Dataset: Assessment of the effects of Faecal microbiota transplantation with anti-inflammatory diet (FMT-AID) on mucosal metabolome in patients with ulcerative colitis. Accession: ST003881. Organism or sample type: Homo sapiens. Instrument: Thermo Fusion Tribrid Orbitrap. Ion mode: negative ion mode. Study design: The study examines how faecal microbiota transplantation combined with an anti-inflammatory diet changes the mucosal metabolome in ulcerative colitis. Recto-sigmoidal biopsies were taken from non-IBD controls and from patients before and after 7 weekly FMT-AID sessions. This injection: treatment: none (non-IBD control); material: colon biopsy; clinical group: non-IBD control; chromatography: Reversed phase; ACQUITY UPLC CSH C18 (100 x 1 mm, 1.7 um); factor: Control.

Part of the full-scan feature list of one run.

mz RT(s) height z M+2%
233.0083 100 3.1e4 - -
254.9904 100 1.8e4 - -
286.9708 100 1.7e4 - -
337.0194 100 1.4e4 - -
367.0663 100 1.3e4 - -
167.0252 100 1.1e4 - -
207.0683 100 9.9e3 - -
124.0152 100 9.5e3 - -
138.0560 100 7.3e3 - -
304.0789 100 6.1e3 - -
224.9798 102 7.4e4 - -
217.0831 102 5.6e4 - -
135.0133 102 3.1e4 - -
168.0181 102 3.0e4 - -
202.9979 102 2.7e4 - -
249.0033 102 2.5e4 - -
90.9937 102 2.4e4 - -
226.9769 102 2.2e4 - -
197.7767 102 2.2e4 - -
244.0941 102 1.7e4 - -
195.7802 102 1.7e4 - -
148.9621 102 1.4e4 - -
166.0131 102 1.4e4 - -
199.8104 102 1.2e4 - -
199.7733 102 9.4e3 - -
261.8135 102 6.8e3 - -
138.9332 104 5.7e4 - -
135.0281 104 5.1e4 - -
203.0187 104 5.0e4 - -
161.8498 104 4.4e4 - -
127.8701 104 3.3e4 - -
197.8039 104 2.8e4 - -
140.0117 104 2.3e4 - -
164.8392 104 1.8e4 - -
199.7994 104 1.5e4 - -
240.9747 104 1.5e4 - -
165.8440 104 1.4e4 - -
226.9495 104 1.3e4 - -
170.8708 104 1.2e4 - -
200.9038 104 1.2e4 - -
234.8559 104 9.8e3 - -
135.0452 104 9.0e3 - -
332.9768 104 7.0e3 - -
169.0870 104 6.4e3 - -
125.8731 106 5.5e4 - -
294.0292 106 4.1e4 - -
380.0035 106 3.0e4 - -
140.9303 106 2.1e4 - -
260.9775 106 2.1e4 - -
232.8589 106 1.5e4 - -
256.9965 106 1.4e4 - -
226.8241 106 1.2e4 - -
296.9540 106 1.2e4 - -
181.9175 106 1.2e4 - -
158.8466 106 1.1e4 - -
269.9250 106 1.1e4 - -
158.8928 106 1.0e4 - -
154.0510 106 7.6e3 - -
348.9257 106 7.4e3 - -
215.8686 107 1.3e5 - -
136.0282 107 1.2e5 - -
92.0253 107 7.6e4 - -
192.9900 107 6.9e4 - -
181.0368 107 6.8e4 - -
250.9488 107 5.7e4 - -
119.9469 107 5.3e4 - -
217.0134 107 4.6e4 - -
135.0137 107 4.4e4 - -
224.8270 107 4.2e4 - -
163.8469 107 4.1e4 - -
222.8299 107 3.9e4 - -
234.9566 107 3.8e4 - -
203.8444 107 3.7e4 - -
272.0002 107 3.4e4 - -
197.8135 107 3.1e4 - -
195.8165 107 3.0e4 - -
144.8696 107 2.5e4 - -
121.9439 107 1.8e4 - -
199.8105 107 1.7e4 - -
295.8730 107 1.5e4 - -
135.0371 107 1.4e4 - -
168.9439 107 1.4e4 - -
172.0050 107 1.2e4 - -
279.9540 107 1.2e4 - -
458.0835 107 1.1e4 - -
305.9018 107 1.1e4 - -
247.0240 107 1.0e4 - -
358.0083 107 9.7e3 - -
166.8349 107 9.1e3 - -
314.9165 107 8.6e3 - -
172.8679 107 8.4e3 - -
198.0264 107 8.1e3 - -
315.9307 107 7.7e3 - -
302.8904 107 7.1e3 - -
94.9249 109 1.3e5 - -
105.0192 109 1.2e5 - -
154.8984 109 9.1e4 - -
217.8656 109 8.2e4 - -
286.9254 109 7.8e4 - -
288.9225 109 7.3e4 - -
135.0344 109 5.6e4 - -
135.0483 109 5.0e4 - -
164.8361 109 4.5e4 - -
154.9187 109 3.4e4 - -
252.9458 109 3.3e4 - -
162.8422 109 3.2e4 - -
290.9196 109 2.6e4 - -
179.8421 109 2.6e4 - -
146.8667 109 2.6e4 - -
96.9220 109 2.0e4 - -
150.8866 109 1.8e4 - -
297.8700 109 1.7e4 - -
189.8710 109 1.5e4 - -
152.8837 109 1.5e4 - -
312.9192 109 1.3e4 - -
202.8025 109 1.3e4 - -
322.9481 109 1.3e4 - -
315.8848 109 1.3e4 - -
156.9158 109 1.0e4 - -
244.9318 109 9.2e3 - -
171.8887 109 8.5e3 - -
176.8842 109 8.1e3 - -
80.9826 109 7.5e3 - -
156.8955 111 6.4e4 - -
279.9081 111 4.3e4 - -
197.8028 111 3.8e4 - -
195.8059 111 3.1e4 - -
197.8385 111 2.6e4 - -
195.8415 111 2.0e4 - -
199.8000 111 1.6e4 - -
199.8363 111 1.2e4 - -
188.9076 111 1.2e4 - -
254.9811 111 9.3e3 - -
161.8423 111 8.9e3 - -
172.8712 111 6.9e3 - -
198.8084 113 1.2e5 - -
196.8115 113 9.4e4 1 -
210.0173 113 2.1e4 - -
128.0509 113 1.9e4 - -
281.9051 113 1.4e4 - -
264.1373 113 1.1e4 - -
379.9914 113 6.4e3 - -
164.0120 114 1.3e5 - -
264.0740 114 9.0e4 1 -
237.9358 114 2.1e4 - -
248.9785 114 1.9e4 - -
129.0323 114 1.7e4 - -
231.9995 114 1.4e4 - -
199.8735 114 1.2e4 - -
182.0752 114 6.8e3 - -
608.1510 114 6.7e3 - -
317.8818 114 6.7e3 - -
173.0092 114 6.2e3 - -
286.0560 114 5.7e3 - -
288.1203 116 9.8e4 1 -
226.0123 116 9.1e4 - -
166.0090 116 4.3e4 - -
247.9944 116 3.4e4 - -
257.0781 116 2.8e4 - -
174.8872 116 2.5e4 - -
247.9848 116 2.4e4 - -
197.8124 116 2.3e4 - -
279.0601 116 2.3e4 - -
195.8156 116 2.1e4 - -
254.8974 116 2.0e4 - -
206.8402 116 1.6e4 - -
195.8180 116 1.6e4 - -
213.0130 116 1.4e4 - -
208.8373 116 1.3e4 - -
227.9606 116 1.3e4 - -
239.9329 116 1.1e4 - -
344.0145 116 8.0e3 - -
137.8989 116 7.4e3 - -
170.9445 116 6.9e3 - -
160.0615 118 1.1e5 - -
247.9646 118 4.7e4 - -
203.7991 118 4.7e4 - -
262.9291 118 2.9e4 - -
128.0516 118 2.8e4 - -
128.0381 118 2.7e4 - -
197.8397 118 2.4e4 - -
439.6844 118 2.3e4 - -
441.6815 118 2.2e4 - -
135.0351 118 1.8e4 - -
249.9617 118 1.6e4 - -
197.7784 118 1.5e4 - -
279.7673 118 1.5e4 - -
443.6786 118 1.4e4 - -
195.7820 118 1.2e4 - -
267.9534 118 1.1e4 - -
310.1024 118 1.1e4 - -
201.8705 118 1.1e4 - -
264.9262 118 9.5e3 - -
243.9528 118 9.5e3 - -
277.8769 118 8.2e3 - -
300.9026 118 7.5e3 - -
144.0301 118 7.4e3 - -
350.8854 118 6.9e3 - -
298.9059 118 6.5e3 - -
102.9567 120 1.0e5 - -
177.8448 120 3.7e4 - -
252.9003 120 3.0e4 - -
227.8945 120 2.9e4 - -
91.0132 120 2.8e4 - -
211.8309 120 2.1e4 - -
187.8739 120 1.7e4 - -
241.7935 120 1.4e4 - -
254.1166 120 1.3e4 - -
253.9817 120 8.5e3 - -
128.0311 120 8.2e3 - -
136.9323 120 7.7e3 - -
164.9273 121 1.3e5 - -
225.8974 121 9.7e4 - -
197.9024 121 4.9e4 - -
292.8711 121 4.9e4 - -
166.9244 121 4.3e4 - -
257.9934 121 3.6e4 - -
104.9537 121 3.6e4 - -
272.9579 121 2.2e4 - -
219.8565 121 2.0e4 - -
181.8374 121 1.7e4 - -
271.0063 121 1.6e4 - -
277.7702 121 1.5e4 - -
199.8995 121 1.4e4 - -
386.0863 121 1.4e4 - -
286.8817 121 9.5e3 - -
231.8714 121 8.1e3 - -
222.8860 121 7.7e3 - -
213.8733 121 7.2e3 - -
220.8143 123 1.3e5 - -
277.8424 123 1.3e5 - -
275.8453 123 1.1e5 - -
222.8525 123 8.5e4 - -
220.8554 123 8.0e4 - -
185.8751 123 6.4e4 - -
265.8511 123 4.7e4 - -
222.8114 123 4.2e4 - -
279.8395 123 4.0e4 - -
231.8807 123 2.7e4 - -
135.9019 123 2.4e4 - -
229.8744 123 2.4e4 - -
285.8741 123 2.4e4 - -
150.9803 123 1.7e4 - -
219.8627 123 1.6e4 - -
287.8712 123 1.4e4 - -
227.8430 123 1.1e4 - -
260.8162 123 9.4e3 - -
202.0721 123 7.5e3 - -
116.9425 123 6.2e3 - -
172.9623 125 5.4e4 - -
219.8455 125 5.3e4 - -
278.8285 125 4.9e4 - -
221.8426 125 3.8e4 - -
228.8460 125 3.5e4 - -
253.8269 125 3.3e4 - -
267.8482 125 3.2e4 - -
299.8292 125 3.0e4 - -
258.8191 125 2.8e4 - -
187.8720 125 2.8e4 - -
301.8263 125 2.6e4 - -
256.8220 125 2.6e4 - -
244.8581 125 2.5e4 - -
275.8799 125 2.3e4 - -
230.8432 125 2.1e4 - -
229.8820 125 2.0e4 - -
233.8778 125 1.9e4 - -
184.8787 125 1.8e4 - -
271.0574 125 1.8e4 - -
261.8134 125 1.7e4 - -
174.9593 125 1.4e4 - -
325.9808 125 7.5e3 - -
208.9848 127 1.1e5 - -
196.0228 127 8.5e4 - -
289.9369 127 5.7e4 - -
280.0689 127 5.7e4 - -
275.0175 127 5.0e4 - -
210.9819 127 3.4e4 - -
280.8256 127 3.4e4 - -
244.0464 127 3.3e4 - -
302.0508 127 3.1e4 - -
263.8525 127 3.0e4 - -
315.8336 127 2.1e4 - -
335.8566 127 2.0e4 - -
238.0253 127 1.7e4 - -
266.0284 127 1.5e4 - -
232.9149 127 1.4e4 - -
317.8305 127 1.3e4 - -
221.0780 127 1.2e4 - -
337.8536 127 1.2e4 - -
408.0683 127 1.1e4 - -
234.9328 127 1.1e4 - -
211.0493 127 9.6e3 - -
270.9554 127 8.6e3 - -
152.0346 127 8.6e3 - -
183.8483 127 8.5e3 - -
242.0073 129 7.6e4 - -
187.0029 129 4.4e4 - -
212.9807 129 3.0e4 - -
237.9946 129 1.6e4 - -
140.9938 129 1.4e4 - -
188.9999 129 1.4e4 - -
189.0212 129 1.2e4 - -
163.8973 129 1.0e4 - -
135.8947 129 9.9e3 - -
115.0175 129 9.4e3 - -
194.9243 129 7.3e3 - -
71.0137 130 1.1e5 - -
174.9778 130 2.4e4 - -
200.9718 130 2.0e4 - -
261.9419 130 1.5e4 - -
151.5210 130 1.4e4 - -
80.9167 130 1.2e4 - -
199.9813 130 1.1e4 - -
236.9783 130 1.0e4 - -
151.0427 130 1.0e4 - -
234.9531 130 9.9e3 - -
269.9255 130 9.6e3 - -
78.9187 130 9.1e3 - -
73.0293 132 7.9e4 - -
291.0349 132 4.1e4 - -
151.0071 132 4.0e4 - -
185.0067 132 3.6e4 - -
269.0529 132 3.4e4 - -
161.0091 132 2.9e4 - -
204.9425 132 2.7e4 - -
231.0148 132 2.6e4 - -
248.9937 132 1.8e4 - -
305.9317 132 1.8e4 - -
298.9570 132 1.7e4 - -
126.9049 132 1.5e4 - -
312.9490 132 1.5e4 - -
150.5332 132 1.4e4 - -
277.9369 132 1.3e4 - -
238.9128 132 1.3e4 - -
155.0098 132 1.2e4 - -
206.9888 132 1.2e4 - -
233.9469 132 1.1e4 - -
234.9626 132 1.1e4 - -
255.0124 132 1.0e4 - -
214.9289 132 9.7e3 - -
312.9692 132 9.5e3 - -
101.9408 132 7.8e3 - -
325.0415 134 1.3e5 1 -
249.0032 134 1.2e5 - -
250.9515 134 8.7e4 - -
280.9842 134 8.3e4 - -
289.0193 134 7.1e4 - -
247.0937 134 6.8e4 - -
108.0202 134 5.7e4 - -
188.0564 134 5.3e4 - -
267.0373 134 5.1e4 - -
270.9852 134 4.6e4 - -
270.9757 134 4.5e4 - -
244.9616 134 3.9e4 - -
236.0039 134 3.6e4 - -
348.9716 134 1.8e4 - -
290.9443 134 1.7e4 - -
250.9787 134 1.6e4 - -
296.9567 134 1.5e4 - -
341.9542 134 1.3e4 - -
351.0714 134 1.3e4 - -
150.0182 134 1.3e4 - -
196.9855 134 1.2e4 - -
335.8912 134 1.1e4 - -
363.9363 134 1.0e4 - -
126.0559 134 9.1e3 - -
162.9337 134 8.6e3 - -
142.9248 134 7.3e3 - -
183.0160 134 7.0e3 - -
151.0293 136 6.0e4 - -
151.0298 136 5.7e4 - -
151.0054 136 4.9e4 - -
287.0012 136 4.0e4 - -
91.0132 136 2.9e4 - -
313.9593 136 1.8e4 - -
263.0399 136 1.3e4 - -
151.0334 136 1.2e4 - -
422.0695 136 1.2e4 - -
179.9363 136 1.1e4 - -
98.9489 136 1.0e4 - -
252.9967 136 9.7e3 - -
115.0059 136 8.3e3 - -
259.0072 136 6.4e3 - -
204.0336 137 6.9e4 - -
151.0309 137 1.8e4 - -
322.9887 137 1.6e4 - -
177.0209 137 7.0e3 - -
182.9911 139 1.1e5 1 -
147.0662 139 2.1e4 - -
370.9945 139 1.9e4 - -
295.0936 139 1.5e4 - -
226.0156 139 1.3e4 - -
448.1033 139 1.1e4 - -
370.9748 139 7.5e3 - -
327.9973 139 7.4e3 - -
325.9973 139 7.3e3 - -
443.1074 141 2.7e4 - -
378.0120 141 1.9e4 - -
267.0253 141 1.1e4 - -
207.0682 141 1.0e4 - -
